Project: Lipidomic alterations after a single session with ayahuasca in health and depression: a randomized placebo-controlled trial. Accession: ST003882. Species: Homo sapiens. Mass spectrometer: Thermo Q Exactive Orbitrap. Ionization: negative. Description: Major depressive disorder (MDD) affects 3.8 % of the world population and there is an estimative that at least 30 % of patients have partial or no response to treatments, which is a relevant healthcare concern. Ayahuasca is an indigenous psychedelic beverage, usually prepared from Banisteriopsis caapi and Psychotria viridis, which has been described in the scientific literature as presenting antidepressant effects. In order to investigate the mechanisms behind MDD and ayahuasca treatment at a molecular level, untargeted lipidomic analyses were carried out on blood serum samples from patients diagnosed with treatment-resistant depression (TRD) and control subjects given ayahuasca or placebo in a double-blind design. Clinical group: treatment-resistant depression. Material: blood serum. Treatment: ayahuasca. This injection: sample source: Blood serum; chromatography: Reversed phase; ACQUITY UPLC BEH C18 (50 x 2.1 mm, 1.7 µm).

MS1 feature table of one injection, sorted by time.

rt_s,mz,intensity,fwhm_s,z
660,216.0043,2.8e5,8,-
660,953.8321,2.1e5,6,-
660,531.2831,3.6e5,119,-
660,549.3651,3.5e5,18,-
660,202.9969,3.0e5,16,-
660,411.3480,2.6e5,11,-
660,871.6598,2.3e5,4,-
661,437.4363,4.2e5,15,-
661,497.1674,2.9e5,6,-
662,287.1864,2.4e5,4,-
662,660.5534,1.9e5,11,-
662,507.4782,3.7e5,49,-
662,253.2174,3.0e5,29,-
662,621.0012,3.0e5,26,-
662,215.1290,2.0e5,7,-
663,417.2494,2.6e5,4,-
663,309.1738,2.6e5,12,-
664,536.5496,3.2e5,9,-
664,419.2649,2.7e5,7,-
664,389.2182,2.5e5,10,-
664,438.9790,2.3e5,11,-
664,151.0399,2.1e5,9,-
665,135.0451,2.8e5,17,-
665,850.3724,2.5e5,5,-
665,889.5128,2.3e5,8,-
665,301.2021,2.3e5,4,-
665,227.0925,1.9e5,9,-
665,788.3790,4.8e5,8,1
665,297.0081,3.9e5,52,-
665,224.0234,2.6e5,4,-
665,375.2389,2.6e5,22,-
665,931.5139,2.5e5,6,-
665,789.7700,2.4e5,8,-
665,312.9731,2.4e5,6,-
665,983.5622,2.4e5,9,-
665,173.1182,2.0e5,5,-
666,217.0140,4.6e5,12,-
666,853.5389,3.4e5,16,-
666,213.0153,2.4e5,5,-
666,183.0330,2.3e5,6,-
666,141.0614,2.1e5,7,-
667,839.5747,4.2e5,17,-
667,301.1294,3.0e5,11,-
667,1005.5540,2.8e5,7,-
667,714.5084,2.3e5,4,-
668,1042.5300,4.7e5,6,-
668,361.2235,4.2e5,13,-
668,447.2239,3.5e5,5,-
668,1003.6065,3.3e5,11,-
668,283.1555,2.6e5,7,-
668,125.0431,2.4e5,21,-
668,401.1814,2.3e5,4,-
668,396.9827,3.4e5,11,-
668,325.2385,2.3e5,11,-
669,760.7632,4.8e5,8,-
669,919.5686,2.7e5,6,-
669,300.0815,2.6e5,9,-
669,876.5740,2.5e5,13,-
670,1004.5544,3.6e5,16,-
670,503.2864,2.7e5,11,-
670,275.0262,2.4e5,6,-
670,213.1134,2.4e5,6,-
670,383.2806,2.2e5,6,-
670,378.9852,2.2e5,4,-
670,187.1340,1.8e5,5,-
670,487.2906,3.3e5,15,-
670,1007.5842,3.2e5,10,1
670,461.2396,3.1e5,14,-
670,465.9869,2.6e5,9,-
671,881.6220,4.6e5,15,-
671,603.2516,3.2e5,9,-
671,287.0446,3.1e5,47,-
671,403.2701,2.8e5,15,-
671,257.2124,2.6e5,14,-
672,982.5621,3.0e5,13,-
672,951.5643,3.0e5,7,-
672,237.9929,2.9e5,14,-
672,291.0076,2.5e5,8,-
672,301.0105,2.3e5,5,-
672,854.5391,2.1e5,11,-
672,150.0018,1.9e5,11,-
672,287.1867,2.6e5,8,-
672,199.1339,2.3e5,9,-
673,717.5900,4.2e5,19,-
673,660.5537,3.6e5,6,-
673,457.9991,3.1e5,47,-
673,337.2055,2.5e5,3,-
673,198.9756,2.5e5,4,-
673,1004.6089,2.4e5,11,-
673,202.9969,2.2e5,6,-
673,399.2385,2.1e5,7,-
674,909.5639,3.9e5,19,-
674,875.5724,3.4e5,17,-
674,926.5794,3.1e5,21,-
674,172.1424,2.8e5,19,-
674,801.5522,2.7e5,11,-
674,203.9999,2.4e5,9,-
674,319.1398,2.3e5,7,-
675,1111.5691,2.7e5,7,-
675,489.2708,2.6e5,14,-
675,200.1737,2.5e5,4,-
675,389.2908,2.4e5,9,-
675,387.1665,2.3e5,9,-
675,419.2397,3.6e5,23,-
675,294.1792,2.4e5,8,-
676,961.5524,4.9e5,14,1
676,747.5819,3.9e5,16,-
676,873.5851,3.9e5,14,-
676,882.6238,3.5e5,9,-
676,748.5842,3.4e5,7,-
676,1113.5675,3.4e5,13,-
676,523.2564,2.8e5,9,-
677,141.0112,4.1e5,57,-
677,297.0082,3.1e5,10,-
677,479.4836,3.0e5,21,-
677,1075.5924,2.9e5,14,1
677,977.9221,2.8e5,13,-
677,1112.5699,2.6e5,9,-
677,519.1492,2.4e5,11,-
677,379.1980,2.3e5,7,-
677,447.2236,2.3e5,4,-
677,101.0608,2.2e5,9,-
678,722.5134,3.0e5,9,-
678,365.2362,2.6e5,7,-
678,296.0656,2.3e5,7,-
678,141.0123,2.3e5,5,-
678,988.5695,2.1e5,5,-
678,276.9431,2.0e5,6,-
678,835.6137,3.6e5,4,-
678,898.6120,3.2e5,4,-
678,194.9887,2.8e5,9,-
678,216.9174,2.6e5,41,-
679,871.5935,3.9e5,11,-
679,963.5510,3.7e5,11,-
680,800.5558,3.0e5,19,-
680,397.3319,2.6e5,6,-
680,311.2592,2.4e5,9,-
680,700.6173,2.4e5,13,-
680,238.9894,2.3e5,9,-
680,1007.6337,1.8e5,9,-
680,323.2207,4.1e5,112,-
680,280.9788,4.0e5,62,-
680,850.6326,3.9e5,15,-
680,859.6172,2.6e5,7,-
680,340.2940,2.2e5,5,-
681,764.5996,2.7e5,8,-
681,139.0765,2.7e5,12,-
681,241.1807,2.1e5,4,-
682,775.6864,4.4e5,17,-
682,843.8540,4.1e5,10,1
682,842.5919,4.0e5,14,-
682,313.1295,3.1e5,16,-
682,470.2849,2.9e5,6,-
682,198.9755,2.6e5,26,-
682,355.0106,2.4e5,9,-
682,379.1974,2.4e5,5,-
682,355.2856,2.2e5,5,-
682,1000.8655,1.9e5,6,-
683,634.6589,4.4e5,8,-
683,257.0520,3.0e5,33,-
683,661.5490,3.0e5,11,-
683,170.9112,2.7e5,38,-
683,127.0400,2.7e5,12,-
683,445.2078,2.6e5,9,-
683,443.2285,2.3e5,6,-
683,351.1218,2.3e5,7,-
683,849.6308,4.8e5,16,-
683,807.6209,4.3e5,16,-
683,358.9618,4.0e5,47,-
683,593.2770,3.1e5,16,-
683,621.0011,3.0e5,48,-
683,447.2711,3.0e5,37,-
683,416.9757,2.1e5,16,-
683,382.3405,1.5e5,5,-
684,521.5302,3.8e5,15,-
684,464.0156,3.7e5,52,-
684,203.9827,2.8e5,14,-
684,485.3084,2.1e5,6,-
684,467.3739,2.1e5,13,-
685,353.3062,2.3e5,9,-
685,585.3306,2.1e5,5,-
685,619.2999,2.1e5,6,-
685,387.1663,2.0e5,10,-
685,199.0455,4.9e5,64,-
685,406.2883,2.6e5,6,-
685,341.2228,2.3e5,25,-
685,319.1399,2.3e5,6,-
685,214.1532,2.0e5,9,-
685,224.0232,1.7e5,6,-
686,661.6868,4.4e5,9,-
686,662.6902,3.7e5,6,-
686,483.1734,2.6e5,21,-
687,885.9004,2.6e5,8,-
687,355.1764,2.0e5,7,-
687,141.0532,1.9e5,6,-
687,375.1786,1.9e5,8,-
688,401.2545,1.9e5,4,-
688,141.0616,1.9e5,7,-
688,209.0672,1.7e5,4,-
688,687.5719,3.2e5,7,-
688,591.3182,2.8e5,14,-
688,457.2809,2.8e5,17,-
688,394.2702,2.2e5,16,-
689,141.0123,2.8e5,27,-
689,377.9666,2.7e5,41,-
689,848.6540,2.3e5,14,-
689,300.0808,2.2e5,7,-
689,471.2594,2.1e5,8,-
689,271.1553,1.9e5,11,-
689,433.2805,1.8e5,5,-
690,549.5611,2.8e5,16,-
690,297.0079,1.9e5,11,-
690,255.1605,1.8e5,6,-
690,187.0098,2.8e5,9,-
690,475.2908,2.7e5,26,-
690,540.3455,2.2e5,6,-
690,281.1745,1.9e5,6,-
690,927.9475,1.9e5,6,-
690,199.0527,1.9e5,5,-
691,477.3250,2.1e5,5,-
692,173.0042,2.8e5,54,-
692,452.2938,2.2e5,10,-
692,501.2703,1.9e5,5,-
693,351.2517,2.7e5,33,-
693,523.2557,2.6e5,16,-
693,306.0265,2.5e5,21,-
693,208.0156,2.4e5,6,-
693,101.0607,2.1e5,6,-
693,448.9967,1.9e5,6,-
693,717.7487,4.2e5,7,-
693,283.2282,2.7e5,14,-
693,213.1133,2.6e5,16,-
693,203.0298,2.5e5,5,-
693,231.1237,2.4e5,14,-
693,227.0535,2.3e5,9,-
693,487.2547,2.2e5,16,-
693,533.2958,2.1e5,15,-
694,350.9477,3.5e5,117,-
694,495.2241,2.8e5,9,-
694,377.2180,2.1e5,7,-
694,347.2074,2.1e5,14,-
694,427.3064,1.9e5,9,-
694,360.0173,1.8e5,7,-
694,201.1496,1.6e5,7,-
695,369.1279,2.6e5,17,-
695,339.1574,1.9e5,6,-
695,341.3059,2.2e5,6,-
695,501.3068,2.0e5,4,-
695,178.9783,1.9e5,5,-
695,283.1183,1.9e5,5,-
695,321.1110,1.8e5,4,-
696,847.6518,3.6e5,17,-
696,745.7801,3.0e5,7,1
696,365.2361,2.9e5,29,-
696,209.0671,2.0e5,4,-
697,362.9818,3.9e5,86,-
697,337.2054,2.4e5,27,-
697,126.9050,2.2e5,16,-
697,216.9182,1.9e5,10,-
697,431.1916,1.8e5,12,-
698,432.9506,2.5e5,9,-
698,369.1917,2.4e5,11,-
698,355.2124,2.4e5,4,-
698,159.1026,2.2e5,9,-
698,243.1964,2.2e5,6,-
698,141.0920,2.1e5,12,-
698,320.1096,1.9e5,7,-
698,217.0138,4.1e5,40,-
698,173.0818,3.2e5,102,-
698,759.7959,3.2e5,7,-
698,441.0178,2.3e5,9,-
698,352.2127,2.2e5,4,-
698,313.2748,2.1e5,9,-
698,669.2958,2.0e5,11,-
698,214.1896,1.9e5,7,-
700,137.0607,2.6e5,19,-
700,341.1370,2.3e5,11,-
700,231.0874,2.1e5,13,-
700,1163.8930,2.0e5,12,-
701,591.5719,2.1e5,9,-
701,291.1450,2.0e5,10,-
701,273.0983,2.6e5,17,-
701,211.0976,2.6e5,6,-
701,203.9826,2.2e5,4,-
701,197.0820,2.2e5,7,-
701,313.2020,2.1e5,7,-
701,355.3215,2.0e5,6,-
702,787.8269,3.6e5,7,-
702,489.2323,2.8e5,6,-
702,410.1628,2.8e5,9,-
702,483.1730,2.4e5,6,-
702,243.0872,2.2e5,12,-
702,195.1027,1.9e5,12,-
702,150.0018,1.7e5,6,-
703,473.2817,4.1e5,13,-
703,801.8424,3.7e5,6,-
703,433.2442,3.6e5,95,-
703,409.3321,2.5e5,31,-
703,431.2650,2.5e5,17,-
703,575.3426,2.5e5,9,-
703,202.9968,2.1e5,18,-
703,141.0532,2.0e5,9,-
703,211.1339,3.9e5,115,-
703,281.1743,3.3e5,12,-
703,377.1819,2.7e5,9,-
703,110.9757,2.5e5,14,-
703,387.2388,2.4e5,20,-
703,459.2236,2.2e5,24,-
703,406.2886,1.9e5,6,-
703,203.0298,1.9e5,4,-
704,605.6236,2.5e5,4,-
704,178.9782,2.2e5,14,-
704,253.1075,2.1e5,8,-
705,501.2703,3.0e5,18,-
705,257.2395,2.9e5,34,-
705,392.1562,2.5e5,4,-
705,433.2807,2.5e5,6,-
705,361.0421,2.0e5,4,-
705,684.5976,4.9e5,75,-
705,473.2388,4.1e5,64,-
705,485.3092,2.2e5,11,-
705,387.2754,2.1e5,7,-
705,353.1733,2.0e5,8,-
706,257.1760,3.5e5,104,-
706,461.3122,2.6e5,4,-
706,464.0157,2.1e5,8,-
706,264.1606,1.9e5,11,-
706,395.3161,1.8e5,6,-
707,413.3270,2.6e5,20,-
708,269.1760,3.1e5,108,-
708,267.2331,2.0e5,7,-
708,395.3525,2.0e5,7,-
709,405.2130,4.3e5,90,-
709,257.2123,4.0e5,81,-
709,343.1397,3.2e5,20,-
709,495.2250,2.5e5,10,-
709,447.2709,2.3e5,10,-
709,169.0505,2.1e5,5,-
710,643.5545,3.8e5,32,-
710,443.2284,3.7e5,17,-
710,352.2127,2.8e5,20,-
710,283.1183,2.8e5,13,-
710,451.2106,2.7e5,27,-
710,166.0872,2.5e5,15,-
710,337.1423,2.4e5,7,-
710,489.1909,2.3e5,15,-
710,353.3423,2.1e5,12,-
710,101.0608,2.1e5,9,-
711,419.2282,4.8e5,59,-
711,178.1237,4.6e5,82,-
711,503.2861,4.2e5,56,-
711,385.1874,3.9e5,77,-
711,327.1449,3.8e5,125,-
711,487.2545,2.6e5,24,-
711,467.3739,2.1e5,17,-
711,499.2911,2.1e5,7,-
711,436.1823,2.1e5,17,-
711,478.2290,2.0e5,16,-
711,403.2700,4.2e5,54,-
711,517.3015,3.6e5,62,-
711,418.2153,3.1e5,43,-
711,267.1237,2.8e5,44,-
711,355.1759,2.8e5,20,-
711,394.2704,2.6e5,12,-
711,477.2701,2.6e5,25,-
711,415.2700,2.4e5,7,-
711,397.1616,2.3e5,7,-
711,253.1075,2.3e5,4,-
711,211.0975,2.1e5,7,-
711,515.3005,1.7e5,7,-
712,127.0764,3.6e5,57,-
712,299.2227,3.0e5,96,-
712,517.2647,2.6e5,25,-
712,435.2234,2.4e5,6,-
712,282.2519,2.0e5,14,-
713,171.0663,2.7e5,93,-
713,325.1651,2.7e5,19,-
713,221.1546,2.5e5,3,-
713,424.3877,2.3e5,14,-
713,421.2441,2.0e5,4,-
714,419.2650,3.6e5,88,-
714,501.3067,2.7e5,57,-
714,382.3407,2.6e5,36,-
714,491.2859,2.0e5,8,-
714,397.1997,2.0e5,6,-
714,491.2489,3.5e5,6,-
714,165.0669,2.8e5,11,-
714,313.2748,2.4e5,12,-
714,396.1464,2.3e5,12,-
715,389.2182,4.5e5,69,-
715,507.4779,4.3e5,61,-
715,271.1916,3.7e5,102,-
715,206.9945,3.7e5,100,-
715,457.2806,3.6e5,77,-
715,549.5249,3.1e5,84,-
715,461.2756,3.1e5,38,-
715,467.2052,2.8e5,5,-
715,471.2594,2.7e5,38,-
715,273.0980,2.6e5,6,-
715,431.1915,2.2e5,13,-
